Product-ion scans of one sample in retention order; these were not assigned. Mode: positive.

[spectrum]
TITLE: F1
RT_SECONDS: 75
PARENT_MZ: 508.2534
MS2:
[86.1017,0.08]
[110.0764,1.00]
[111.0785,0.06]
[156.0812,0.05]
[181.1122,0.05]
[207.1527,0.07]
[209.1062,0.10]
[227.1178,0.53]
[228.1201,0.08]
[391.2114,0.38]
[392.2134,0.10]
[419.2042,0.20]
[420.2094,0.06]
[508.2527,0.61]

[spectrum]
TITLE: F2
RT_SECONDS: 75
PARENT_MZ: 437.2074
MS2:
[70.0718,0.19]
[84.0504,0.04]
[86.1024,0.09]
[110.0766,0.19]
[130.0563,0.04]
[136.0807,0.85]
[137.0844,0.09]
[148.0667,0.04]
[156.0815,0.30]
[188.0742,0.04]
[203.1067,1.00]
[204.1095,0.13]
[207.1167,0.21]
[227.1185,0.03]

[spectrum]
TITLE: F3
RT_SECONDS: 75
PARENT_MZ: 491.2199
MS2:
[70.0718,0.09]
[110.0766,0.12]
[154.0547,0.07]
[171.0805,0.23]
[182.0491,0.59]
[183.0530,0.08]
[203.1076,0.09]
[215.1421,0.20]
[227.1169,0.11]
[229.1587,1.00]
[230.1623,0.16]
[246.0460,0.09]
[263.0734,0.15]
[427.2228,0.08]

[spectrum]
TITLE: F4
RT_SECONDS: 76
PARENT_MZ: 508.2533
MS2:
[86.1028,0.10]
[110.0764,1.00]
[111.0794,0.06]
[138.0716,0.05]
[156.0812,0.09]
[181.1127,0.06]
[209.1059,0.07]
[227.1181,0.68]
[228.1213,0.10]
[391.2112,0.29]
[392.2135,0.08]
[419.2064,0.20]
[490.2422,0.05]
[508.2533,0.61]

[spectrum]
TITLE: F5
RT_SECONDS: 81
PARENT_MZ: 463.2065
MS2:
[84.0507,0.19]
[86.1025,0.40]
[102.0606,0.33]
[130.0550,0.11]
[187.1144,0.12]
[199.0738,0.17]
[201.1273,0.19]
[217.0867,1.00]
[218.0860,0.14]
[219.1369,0.29]
[245.0795,0.74]
[246.0837,0.20]
[338.1775,0.10]
[421.2110,0.10]

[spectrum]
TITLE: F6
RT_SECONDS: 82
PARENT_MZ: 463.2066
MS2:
[86.1024,0.49]
[102.0605,0.41]
[130.0545,0.16]
[182.0480,0.14]
[197.1335,0.11]
[199.0747,0.14]
[201.1262,0.17]
[217.0858,1.00]
[218.0878,0.13]
[219.1386,0.25]
[245.0811,0.99]
[246.0820,0.17]
[338.1681,0.12]
[375.2347,0.13]

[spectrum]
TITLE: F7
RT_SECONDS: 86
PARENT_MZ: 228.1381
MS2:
[70.0723,0.07]
[84.0505,0.12]
[85.0460,0.27]
[86.1007,0.12]
[96.0864,0.09]
[113.0400,0.09]
[113.1121,0.53]
[116.0777,0.04]
[141.1072,1.00]
[142.1095,0.07]
[169.1015,0.16]
[181.1031,0.06]
[183.1171,0.04]
[211.1125,0.21]

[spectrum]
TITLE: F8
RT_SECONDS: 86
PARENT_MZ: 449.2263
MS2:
[86.1026,1.00]
[102.0607,0.26]
[126.0605,0.20]
[144.0716,0.18]
[171.0810,0.34]
[173.1323,0.64]
[181.0656,0.23]
[189.0915,0.56]
[199.0759,0.49]
[201.1274,0.25]
[217.0860,0.55]
[233.1529,0.19]
[322.1770,0.24]
[405.2121,0.25]

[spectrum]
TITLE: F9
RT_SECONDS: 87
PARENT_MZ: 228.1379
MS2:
[84.0504,0.09]
[84.0874,0.04]
[85.0460,0.20]
[86.1023,0.13]
[96.0865,0.07]
[113.0394,0.09]
[113.1126,0.47]
[116.0779,0.04]
[124.0797,0.04]
[141.1074,1.00]
[142.1088,0.05]
[169.1035,0.11]
[181.0998,0.04]
[211.1115,0.09]

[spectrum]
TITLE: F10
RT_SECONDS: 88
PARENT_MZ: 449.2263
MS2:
[84.0496,0.26]
[86.1024,1.00]
[102.0604,0.31]
[144.0716,0.42]
[159.0972,0.25]
[171.0806,0.34]
[173.1322,0.76]
[181.0651,0.34]
[185.0970,0.25]
[189.0914,0.60]
[199.0753,0.52]
[215.1446,0.25]
[217.0872,0.52]
[405.2144,0.30]

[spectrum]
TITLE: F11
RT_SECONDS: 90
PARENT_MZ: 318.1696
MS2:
[84.0501,0.18]
[86.1024,0.50]
[102.0608,0.21]
[129.1087,0.18]
[130.0688,0.19]
[132.0855,0.39]
[132.1074,0.22]
[141.0712,0.27]
[142.0703,0.16]
[144.0861,0.41]
[159.0965,1.00]
[170.0660,0.26]
[173.1325,0.23]
[201.1277,0.15]

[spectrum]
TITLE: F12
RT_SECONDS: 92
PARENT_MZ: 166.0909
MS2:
[77.0450,0.04]
[79.0619,0.03]
[84.9635,0.03]
[91.0605,0.07]
[93.0769,0.07]
[103.0599,0.67]
[105.0505,0.11]
[107.0547,0.06]
[119.0775,0.04]
[120.0857,1.00]
[121.0889,0.05]

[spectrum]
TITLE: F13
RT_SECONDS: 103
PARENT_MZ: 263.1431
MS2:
[70.0718,0.56]
[83.0661,0.09]
[84.0500,0.26]
[84.0874,0.14]
[86.1025,0.44]
[96.0513,0.08]
[98.0647,0.08]
[110.0766,1.00]
[129.1057,0.09]
[130.0916,0.11]
[147.1180,0.13]
[156.0809,0.07]
[157.1395,0.12]
[244.1694,0.28]

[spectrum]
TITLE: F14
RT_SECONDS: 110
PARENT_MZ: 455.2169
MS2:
[70.0718,0.15]
[84.0491,0.09]
[110.0752,0.05]
[129.1080,0.20]
[167.0875,0.11]
[169.1386,0.09]
[195.0815,0.09]
[201.1277,0.09]
[213.0907,0.12]
[215.1430,1.00]
[216.1454,0.22]
[230.1176,0.24]
[241.0876,0.07]
[337.1906,0.05]

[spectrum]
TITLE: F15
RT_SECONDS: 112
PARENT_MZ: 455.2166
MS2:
[70.0713,0.10]
[84.0496,0.07]
[129.1067,0.10]
[130.0547,0.04]
[167.0853,0.05]
[169.1398,0.06]
[195.0833,0.08]
[201.1276,0.07]
[213.0918,0.07]
[215.1435,1.00]
[216.1477,0.10]
[230.1181,0.14]
[240.1388,0.04]
[249.0658,0.04]

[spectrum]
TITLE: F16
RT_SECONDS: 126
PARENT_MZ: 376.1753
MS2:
[84.0503,0.47]
[86.1027,0.63]
[88.0455,0.23]
[102.0608,0.68]
[132.1070,0.54]
[139.0558,0.18]
[141.1084,0.20]
[155.0869,0.17]
[166.0903,0.19]
[181.0656,1.00]
[199.0755,0.74]
[201.1281,0.59]
[217.0873,0.41]
[247.1326,0.36]

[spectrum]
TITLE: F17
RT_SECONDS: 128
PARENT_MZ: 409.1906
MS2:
[118.0714,0.03]
[132.0860,0.04]
[144.0856,0.04]
[146.0650,0.24]
[159.0976,0.07]
[188.0748,1.00]
[189.0784,0.11]
[205.1010,0.16]

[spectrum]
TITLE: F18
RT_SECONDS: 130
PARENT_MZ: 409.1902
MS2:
[144.0854,0.05]
[146.0654,0.23]
[159.0976,0.06]
[188.0754,1.00]
[189.0782,0.12]
[205.1015,0.21]

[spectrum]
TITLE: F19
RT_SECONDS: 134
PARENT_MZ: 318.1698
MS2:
[84.0511,0.82]
[86.1024,0.72]
[96.0506,0.08]
[102.0608,0.26]
[129.1078,0.11]
[130.0548,0.09]
[132.1074,0.72]
[141.0715,0.39]
[142.0527,0.07]
[143.1235,1.00]
[147.1162,0.08]
[159.0800,0.13]
[169.0653,0.34]
[189.1293,0.39]

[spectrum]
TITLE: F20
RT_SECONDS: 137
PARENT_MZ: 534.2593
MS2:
[146.0654,0.10]
[188.0748,1.00]
[189.0782,0.11]
[201.1305,0.03]
[205.1015,0.19]

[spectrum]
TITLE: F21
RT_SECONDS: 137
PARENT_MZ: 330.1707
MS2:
[72.0871,0.23]
[84.0510,0.24]
[84.0882,0.08]
[86.1037,0.27]
[102.0601,0.25]
[120.0716,0.33]
[129.1067,0.14]
[130.0648,0.08]
[138.0965,0.30]
[141.1077,0.08]
[155.1243,0.08]
[183.1182,1.00]
[197.1319,0.09]
[211.1140,0.09]

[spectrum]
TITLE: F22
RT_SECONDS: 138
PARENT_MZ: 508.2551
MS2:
[86.1015,0.07]
[110.0768,1.00]
[111.0807,0.10]
[156.0820,0.12]
[166.0675,0.08]
[209.1058,0.12]
[227.1178,0.64]
[228.1205,0.08]
[244.1311,0.07]
[245.1333,0.07]
[391.2125,0.36]
[392.2120,0.10]
[419.2077,0.27]
[508.2554,0.67]

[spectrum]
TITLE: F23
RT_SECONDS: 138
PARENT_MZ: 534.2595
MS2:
[120.0713,0.05]
[146.0643,0.14]
[159.0967,0.05]
[183.1202,0.04]
[188.0755,1.00]
[189.0790,0.13]
[205.1017,0.19]

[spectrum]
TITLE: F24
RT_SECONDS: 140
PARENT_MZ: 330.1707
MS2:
[72.0887,0.18]
[74.0658,0.07]
[84.0502,0.26]
[86.1019,0.08]
[102.0602,0.20]
[120.0706,0.30]
[129.1049,0.05]
[138.0985,0.09]
[141.1087,0.05]
[146.0644,0.08]
[155.1233,0.14]
[183.1182,1.00]
[197.1328,0.05]
[255.0515,0.05]

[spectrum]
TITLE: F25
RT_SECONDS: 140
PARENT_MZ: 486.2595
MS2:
[84.0874,0.18]
[86.1031,0.32]
[129.1075,0.53]
[130.0916,0.52]
[147.1179,0.86]
[148.1225,0.07]
[181.0618,0.08]
[182.0492,0.16]
[199.0763,0.08]
[227.0699,0.16]
[229.1582,0.29]
[260.2033,0.46]
[261.2061,0.07]
[486.2582,1.00]

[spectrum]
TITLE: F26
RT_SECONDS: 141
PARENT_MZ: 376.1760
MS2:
[84.0511,0.50]
[86.1027,0.64]
[102.0607,0.56]
[132.1071,0.67]
[139.0556,0.21]
[155.0866,0.21]
[166.0909,0.18]
[181.0658,1.00]
[199.0760,0.67]
[201.1286,0.63]
[212.0970,0.21]
[217.0869,0.46]
[227.0712,0.22]
[247.1334,0.32]

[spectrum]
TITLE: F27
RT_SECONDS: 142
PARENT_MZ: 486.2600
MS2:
[84.0872,0.20]
[86.1029,0.40]
[129.1071,0.58]
[130.0913,0.62]
[147.1182,0.99]
[148.1221,0.10]
[177.0707,0.10]
[182.0487,0.11]
[199.0755,0.11]
[227.0711,0.16]
[229.1587,0.28]
[244.1725,0.11]
[260.2020,0.45]
[486.2596,1.00]

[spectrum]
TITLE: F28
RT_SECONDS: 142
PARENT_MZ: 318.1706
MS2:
[84.0504,0.68]
[86.1027,0.86]
[96.0499,0.09]
[102.0606,0.38]
[113.0769,0.13]
[129.1068,0.06]
[132.1071,0.72]
[136.0816,0.08]
[141.0711,0.50]
[143.1234,1.00]
[144.1248,0.07]
[159.0822,0.09]
[169.0660,0.26]
[189.1284,0.40]

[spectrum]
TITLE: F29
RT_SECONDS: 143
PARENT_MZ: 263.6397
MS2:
[70.0727,0.34]
[84.0511,0.28]
[84.0871,0.14]
[86.1028,0.59]
[98.0665,0.09]
[110.0769,1.00]
[129.1087,0.21]
[130.0556,0.12]
[130.0918,0.25]
[142.0555,0.12]
[147.1188,0.36]
[157.1389,0.17]
[227.1181,0.18]
[244.1710,0.47]

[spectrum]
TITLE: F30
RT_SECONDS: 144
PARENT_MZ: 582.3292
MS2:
[84.0871,0.09]
[129.0718,0.05]
[129.1078,1.00]
[130.1109,0.08]
[212.1081,0.04]
[215.1442,0.50]
[216.1468,0.06]
[240.1036,0.06]
[240.1393,0.20]
[343.2387,0.08]
[351.1712,0.08]
[368.1972,0.07]
[465.2497,0.07]
[582.3300,0.63]

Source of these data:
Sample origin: Staphylococcus aureus
Mass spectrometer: maXis
Preparation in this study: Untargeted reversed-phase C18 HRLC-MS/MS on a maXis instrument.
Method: RP-C18 untargeted LC-MS/MS, maXis
Medium: RPMI
Project: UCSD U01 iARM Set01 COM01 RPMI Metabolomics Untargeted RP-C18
